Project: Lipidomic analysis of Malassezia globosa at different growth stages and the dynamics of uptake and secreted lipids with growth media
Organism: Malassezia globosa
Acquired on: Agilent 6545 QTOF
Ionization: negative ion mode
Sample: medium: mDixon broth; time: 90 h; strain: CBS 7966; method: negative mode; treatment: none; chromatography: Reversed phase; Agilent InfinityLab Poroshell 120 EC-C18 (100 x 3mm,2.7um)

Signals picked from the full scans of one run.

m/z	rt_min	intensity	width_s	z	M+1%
221.025	0.09	1.3e3	7	-	-
134.877	0.10	8.9e2	5	-	-
166.908	0.13	1.1e3	3	-	-
106.041	0.13	9.0e2	7	-	-
105.017	0.17	9.5e2	7	-	-
225.796	0.22	1.0e3	2	-	-
134.877	0.24	9.0e2	3	-	-
248.025	0.29	8.9e2	8	-	-
220.027	0.30	1.1e3	3	-	-
197.807	0.31	8.8e2	4	-	-
107.025	0.32	1.3e3	6	-	-
146.965	0.33	1.4e3	5	-	-
174.956	0.37	8.8e2	7	-	-
983.993	0.37	1.2e3	4	-	-
116.026	0.38	1.2e3	6	-	-
132.879	0.39	1.1e3	10	-	-
157.016	0.40	1.1e3	3	-	-
339.328	0.42	1.2e3	2	-	-
104.997	0.42	9.9e2	6	-	-
121.041	0.44	9.1e2	8	-	-
179.013	0.45	1.3e3	3	-	-
207.010	0.47	1.1e3	3	-	-
134.009	0.49	9.0e2	2	-	-
130.996	0.49	8.7e2	5	-	-
176.020	0.53	1.7e3	6	-	-
135.005	0.54	1.1e3	6	-	-
157.016	0.54	1.1e3	3	-	-
284.269	0.54	1.0e3	4	-	-
127.898	0.59	1.0e3	5	-	-
204.017	0.61	1.5e3	10	-	-
221.025	0.61	1.3e3	3	-	-
248.024	0.61	9.2e2	3	-	-
178.016	0.62	1.3e3	2	-	-
166.908	0.63	9.5e2	1	-	-
157.015	0.63	8.9e2	4	-	-
232.763	0.63	9.0e2	2	-	-
225.797	0.65	8.7e2	2	-	-
957.970	0.67	1.8e3	6	-	-
182.989	0.67	1.0e3	9	-	-
116.025	0.68	1.6e3	6	-	-
119.025	0.68	1.4e3	5	-	-
106.041	0.68	9.7e2	8	-	-
339.201	0.68	1.6e3	5	-	-
956.974	0.69	1.2e3	5	-	-
218.104	0.71	1.1e3	2	-	-
311.170	0.72	2.0e3	6	-	-
137.048	0.72	1.4e3	4	-	-
134.036	0.72	1.2e3	1	-	-
130.041	0.72	9.1e2	1	-	-
115.920	0.73	9.0e2	4	-	-
170.082	0.73	1.9e3	2	-	-
179.014	0.74	1.1e3	3	-	-
207.009	0.74	8.7e2	9	-	-
135.005	0.75	1.7e3	3	-	-
161.005	0.75	1.5e3	3	-	-
176.020	0.75	1.5e3	2	-	-
134.008	0.75	1.3e3	4	-	-
203.018	0.75	9.1e2	3	-	-
222.023	0.76	1.4e3	2	-	-
152.019	0.77	1.2e3	2	-	-
225.795	0.77	1.5e3	5	-	-
220.027	0.78	1.3e3	2	-	-
131.071	0.79	1.1e3	4	-	-
197.808	0.80	9.2e2	4	-	-
187.097	0.81	1.0e3	3	-	-
376.994	0.82	9.7e2	4	-	-
374.998	0.83	1.3e3	4	-	-
152.035	0.83	1.1e3	3	-	-
249.020	0.83	9.0e2	7	-	-
203.016	0.83	1.4e3	5	-	-
348.999	0.84	9.7e2	3	-	-
385.998	0.84	9.6e2	3	-	-
201.114	0.84	1.3e3	3	-	-
195.811	0.84	9.0e2	2	-	-
159.103	0.85	1.2e3	3	-	-
983.990	0.85	9.4e2	6	-	-
203.129	0.86	1.2e3	1	-	-
221.800	0.86	1.4e3	5	-	-
242.177	0.89	1.5e3	3	-	-
221.024	0.91	1.3e3	5	-	-
171.831	0.95	1.9e3	20	-	-
219.029	0.96	9.4e2	6	-	-
1055.867	0.99	1.7e3	24	-	-
1053.868	1.00	1.4e3	28	1	27
146.965	1.03	1.0e3	8	-	-
452.302	1.03	9.0e2	3	-	-
187.134	1.03	1.1e3	3	-	-
134.036	1.06	9.5e2	2	-	-
232.764	1.08	1.0e3	7	-	-
163.908	1.09	1.3e3	1	-	-
107.025	1.10	1.4e3	5	-	-
202.020	1.11	1.5e3	7	-	-
119.025	1.11	1.1e3	9	-	-
114.936	1.13	1.0e3	2	-	-
248.025	1.13	9.8e2	2	-	-
983.993	1.14	1.1e3	5	-	-
225.795	1.15	1.6e3	3	-	-
247.025	1.16	9.2e2	3	-	-
146.965	1.17	1.2e3	3	-	-
179.014	1.19	1.1e3	3	-	-
132.878	1.19	9.8e2	2	-	-
437.291	1.23	1.2e3	2	1	38
391.288	1.23	1.1e3	3	-	-
175.022	1.23	1.0e3	4	-	-
161.004	1.24	8.6e2	6	-	-
236.106	1.25	1.1e3	3	-	-
294.180	1.26	1.8e3	1	-	-
174.956	1.26	1.0e3	3	-	-
116.026	1.27	1.6e3	2	-	-
174.828	1.28	1.5e3	2	-	-
221.024	1.29	1.1e3	4	-	-
1036.993	1.30	9.5e2	5	-	-
178.017	1.30	9.0e2	4	-	-
225.795	1.32	1.5e3	6	-	-
177.017	1.34	1.1e3	4	-	-
106.041	1.35	1.2e3	4	-	-
239.130	1.38	1.1e3	5	-	-
221.024	1.39	1.1e3	3	-	-
437.292	1.40	1.1e3	2	-	-
113.002	1.40	8.9e2	3	-	-
392.290	1.41	1.3e3	3	-	-
146.965	1.41	1.2e3	7	-	-
513.196	1.41	9.5e2	2	-	-
157.015	1.44	1.2e3	4	-	-
182.921	1.45	9.3e2	5	-	-
220.027	1.46	1.3e3	3	-	-
182.989	1.47	8.8e2	2	-	-
436.308	1.47	1.3e3	3	-	-
160.010	1.53	1.1e3	4	-	-
333.207	1.54	1.1e3	2	-	-
130.041	1.54	9.8e2	4	-	-
129.020	1.54	8.9e2	3	-	-
134.037	1.54	1.0e3	3	-	-
284.267	1.55	1.1e3	2	-	-
176.020	1.64	1.2e3	11	-	-
171.831	1.66	1.9e3	14	-	-
1053.869	1.66	1.4e3	24	-	-
160.008	1.67	9.1e2	9	-	-
175.022	1.68	9.4e2	3	-	-
163.908	1.69	1.1e3	2	-	-
138.860	1.69	1.0e3	9	-	-
135.005	1.69	1.2e3	2	-	-
220.027	1.70	9.2e2	9	-	-
203.016	1.74	1.8e3	4	-	-
1055.867	1.74	1.5e3	24	-	-
173.829	1.74	9.2e2	4	-	-
389.270	1.76	1.3e3	3	-	-
178.018	1.79	9.9e2	2	-	-
255.234	1.81	1.2e3	3	-	-
204.017	1.84	1.5e3	11	-	-
106.041	1.85	1.0e3	5	-	-
202.019	1.86	1.6e3	3	-	-
177.017	1.86	1.3e3	10	-	-
249.021	1.86	1.1e3	3	-	-
391.307	1.87	1.1e3	1	-	-
221.024	1.87	1.0e3	4	-	-
175.021	1.88	9.3e2	8	-	-
248.023	1.89	1.1e3	7	-	-
134.877	1.90	9.9e2	10	-	-
182.921	1.90	9.7e2	7	-	-
116.026	1.91	1.6e3	6	-	-
220.027	1.91	1.0e3	10	-	-
284.268	1.91	1.3e3	8	-	-
174.956	1.94	1.2e3	4	-	-
130.017	1.97	1.8e3	3	-	-
180.923	1.99	1.0e3	2	-	-
459.275	2.01	1.6e3	4	-	-
309.175	2.02	1.1e3	2	-	-
337.207	2.02	8.7e2	4	-	-
481.299	2.02	1.8e3	3	1	43
434.298	2.02	1.7e3	2	-	-
476.265	2.02	1.1e3	2	-	-
139.007	2.02	1.1e3	3	-	-
132.020	2.02	9.3e2	2	-	-
449.246	2.02	9.2e2	3	-	-
454.282	2.03	1.6e3	3	-	-
293.179	2.03	1.6e3	4	-	-
505.295	2.03	1.2e3	2	-	-
810.582	2.03	1.1e3	2	-	-
805.561	2.03	2.0e3	3	1	77
463.289	2.03	1.9e3	3	1	29
392.328	2.03	1.8e3	4	-	-
119.025	2.03	1.5e3	4	-	-
809.576	2.03	1.1e3	2	-	-
542.297	2.03	1.1e3	3	1	39
498.289	2.03	9.4e2	4	-	-
480.302	2.04	1.4e3	2	-	-
478.304	2.04	1.3e3	4	-	-
265.149	2.05	1.7e3	3	-	-
109.041	2.05	1.6e3	8	-	-
505.280	2.05	1.3e3	4	1	51
121.041	2.05	1.1e3	12	-	-
107.025	2.06	1.8e3	6	-	-
157.872	2.06	1.4e3	4	-	-
166.907	2.07	9.2e2	3	-	-
255.233	2.08	1.4e3	2	-	-
315.255	2.11	1.7e3	4	1	26
104.997	2.18	1.0e3	4	-	-
247.026	2.20	9.9e2	3	-	-
180.924	2.22	1.2e3	2	-	-
218.031	2.25	8.9e2	3	-	-
969.007	2.27	8.7e2	5	-	-
983.992	2.28	1.0e3	16	-	-
179.014	2.29	9.6e2	10	-	-
161.004	2.31	1.4e3	2	-	-
107.025	2.32	1.7e3	3	-	-
132.013	2.32	1.6e3	5	-	-
121.041	2.33	9.2e2	9	-	-
165.905	2.34	9.3e2	8	-	-
225.796	2.36	1.7e3	2	-	-
248.025	2.39	1.1e3	8	-	-
155.874	2.39	1.5e3	3	-	-
220.027	2.39	1.0e3	8	-	-
127.897	2.40	8.7e2	3	-	-
134.877	2.41	1.1e3	23	-	-
1053.868	2.41	1.5e3	15	-	-
271.228	2.41	1.1e3	4	-	-
271.230	2.42	1.5e3	4	1	23
346.870	2.42	9.2e2	3	-	-
119.025	2.43	1.2e3	7	-	-
105.017	2.47	1.1e3	4	-	-
174.024	2.48	8.8e2	6	-	-
104.997	2.52	9.8e2	2	-	-
179.014	2.52	8.8e2	6	-	-
264.967	2.53	1.5e3	2	-	-
132.019	2.58	9.9e2	2	-	-
116.025	2.58	1.2e3	4	-	-
114.936	2.58	1.0e3	2	-	-
157.872	2.61	1.0e3	16	-	-
176.020	2.62	1.0e3	7	-	-
157.015	2.64	1.6e3	4	-	-
175.021	2.64	8.7e2	9	-	-
132.021	2.68	9.1e2	3	-	-
221.800	2.69	1.5e3	2	-	-
219.029	2.69	1.0e3	3	-	-
248.024	2.73	1.0e3	11	-	-
163.908	2.73	9.5e2	3	-	-
129.021	2.74	9.2e2	7	-	-
116.026	2.75	1.6e3	1	-	-
182.988	2.76	1.1e3	3	-	-
186.007	2.81	1.2e3	3	-	-
249.020	2.81	1.3e3	4	-	-
107.025	2.82	1.7e3	3	-	-
179.014	2.83	9.4e2	3	-	-
247.024	2.85	8.7e2	5	-	-
187.004	2.87	1.0e3	2	-	-
1055.867	2.88	1.5e3	67	-	-
220.027	2.90	9.6e2	3	-	-
175.021	2.92	9.2e2	4	-	-
232.013	2.93	9.0e2	5	-	-
146.908	2.97	1.1e3	3	-	-
160.008	2.97	9.0e2	14	-	-
119.025	2.99	1.1e3	7	-	-
246.026	2.99	1.1e3	2	-	-
146.965	3.02	1.2e3	4	-	-
176.020	3.02	1.1e3	11	-	-
247.027	3.02	9.3e2	4	-	-
134.877	3.02	8.8e2	21	-	-
983.992	3.02	1.2e3	4	-	-
129.021	3.03	1.1e3	4	-	-
336.255	3.03	1.1e3	3	-	-
127.897	3.03	9.5e2	7	-	-
113.002	3.03	9.0e2	7	-	-
218.031	3.03	8.8e2	7	-	-
248.024	3.04	9.2e2	14	-	-
339.327	3.05	8.7e2	4	-	-
132.014	3.07	1.9e3	3	-	-
107.025	3.07	1.4e3	6	-	-
105.017	3.09	9.6e2	17	-	-
189.837	3.10	8.7e2	4	-	-
249.022	3.12	9.3e2	9	-	-
109.041	3.13	1.3e3	2	-	-
187.003	3.13	1.1e3	2	-	-
104.997	3.15	8.9e2	9	-	-
114.937	3.16	1.4e3	5	-	-
179.014	3.17	9.9e2	2	-	-
182.989	3.17	1.1e3	2	-	-
217.036	3.18	8.9e2	2	-	-
132.021	3.19	8.7e2	4	-	-
149.004	3.20	9.3e2	3	-	-
161.005	3.22	1.5e3	1	-	-
104.020	3.22	1.0e3	3	-	-
175.021	3.24	1.2e3	2	-	-
264.967	3.24	8.7e2	4	-	-
174.024	3.26	1.1e3	2	-	-
247.024	3.26	1.0e3	5	-	-
207.010	3.27	8.8e2	2	-	-
219.030	3.28	1.1e3	12	-	-
130.997	3.28	1.2e3	2	-	-
297.244	3.29	1.2e3	3	-	-
218.032	3.29	1.1e3	7	-	-
157.015	3.30	1.6e3	13	-	-
175.022	3.32	1.1e3	6	-	-
175.004	3.33	9.5e2	5	-	-
177.016	3.34	1.1e3	5	-	-
121.041	3.34	1.3e3	2	-	-
339.328	3.34	9.6e2	6	-	-
220.027	3.34	9.5e2	5	-	-
291.197	3.35	2.0e3	4	-	-
284.269	3.35	1.1e3	6	-	-
247.026	3.35	1.0e3	2	-	-
262.038	3.35	9.8e2	7	-	-
292.201	3.35	9.0e2	3	-	-
116.026	3.38	1.6e3	1	-	-
375.291	3.41	1.1e3	3	-	-
219.028	3.41	8.7e2	3	-	-
130.000	3.45	9.2e2	3	-	-
161.004	3.46	1.2e3	1	-	-
106.041	3.46	8.8e2	5	-	-
146.964	3.47	9.2e2	7	-	-
187.003	3.50	9.5e2	5	-	-
132.879	3.53	8.8e2	11	-	-
262.038	3.53	8.7e2	3	-	-
157.872	3.56	1.3e3	2	-	-
147.009	3.59	9.0e2	2	-	-
221.800	3.62	1.1e3	6	-	-
107.025	3.64	1.6e3	3	-	-
232.013	3.64	9.6e2	3	-	-
174.007	3.66	1.4e3	2	-	-
176.020	3.66	1.2e3	5	-	-
218.032	3.66	9.1e2	3	-	-
116.025	3.69	1.2e3	4	-	-
174.024	3.69	9.4e2	11	-	-
207.010	3.69	1.1e3	3	-	-
246.026	3.70	1.1e3	9	-	-
132.021	3.71	9.9e2	4	-	-
119.025	3.75	1.3e3	2	-	-
225.796	3.77	1.0e3	7	-	-
247.024	3.78	8.8e2	6	-	-
107.025	3.81	1.5e3	12	-	-
109.041	3.86	1.4e3	3	-	-
231.011	3.86	9.2e2	3	-	-
106.042	3.86	9.0e2	3	-	-
113.003	3.90	9.3e2	2	-	-
293.179	3.90	8.8e2	5	-	-
132.879	3.90	8.6e2	22	-	-
339.328	3.91	9.3e2	6	-	-
104.997	3.92	1.2e3	3	-	-
247.025	3.92	9.8e2	5	-	-
221.023	3.97	1.2e3	3	-	-
130.996	3.99	1.8e3	4	-	-
121.041	3.99	1.3e3	2	-	-
114.936	4.04	9.7e2	5	-	-
138.860	4.06	1.4e3	4	-	-
132.020	4.06	8.7e2	3	-	-
130.041	4.07	9.2e2	2	-	-
249.021	4.10	1.6e3	5	-	-
223.021	4.11	8.8e2	8	-	-
264.967	4.13	1.1e3	8	-	-
281.249	4.13	8.7e2	4	-	-
246.027	4.15	8.9e2	11	-	-
206.014	4.16	9.7e2	7	-	-
191.016	4.19	9.3e2	2	-	-
116.026	4.19	1.1e3	5	-	-
220.026	4.19	1.0e3	2	-	-
130.000	4.24	1.2e3	1	-	-
161.004	4.25	9.6e2	7	-	-
338.271	4.26	1.8e3	3	1	35
293.179	4.29	1.1e3	5	-	-
247.024	4.30	9.7e2	15	-	-
130.041	4.30	8.6e2	4	-	-
103.002	4.31	9.8e2	4	-	-
121.041	4.32	9.6e2	3	-	-
148.008	4.32	9.3e2	5	-	-
147.009	4.36	1.1e3	3	-	-
138.860	4.37	1.0e3	2	-	-
255.234	4.39	1.1e3	13	-	-
232.013	4.41	1.0e3	5	-	-
207.010	4.42	1.0e3	4	-	-
119.025	4.43	1.1e3	6	-	-
182.989	4.43	1.2e3	2	-	-
106.041	4.43	1.1e3	2	-	-
157.872	4.45	1.1e3	3	-	-
247.025	4.45	1.4e3	4	-	-
149.004	4.45	9.3e2	8	-	-
113.003	4.46	1.0e3	5	-	-
107.025	4.47	1.3e3	4	-	-
271.228	4.48	1.7e3	3	-	-
177.018	4.48	1.3e3	3	-	-
245.030	4.50	9.0e2	5	-	-
264.967	4.56	1.0e3	3	-	-
955.971	4.56	1.7e3	35	-	-
176.826	4.58	9.2e2	5	-	-
186.007	4.60	1.1e3	4	-	-
293.179	4.60	8.8e2	7	-	-
190.020	4.62	1.0e3	4	-	-
146.012	4.63	1.1e3	7	-	-
179.013	4.65	9.8e2	6	-	-
220.027	4.66	1.3e3	6	-	-
113.003	4.66	9.1e2	9	-	-
174.025	4.68	1.3e3	2	-	-
219.029	4.71	1.3e3	14	-	-
247.025	4.71	1.2e3	14	-	-
105.017	4.73	1.4e3	4	-	-
129.020	4.74	1.0e3	4	-	-
160.008	4.75	9.0e2	20	-	-
176.020	4.75	1.6e3	2	-	-
201.022	4.75	1.2e3	11	-	-
284.269	4.75	1.1e3	4	-	-
218.031	4.76	1.4e3	3	-	-
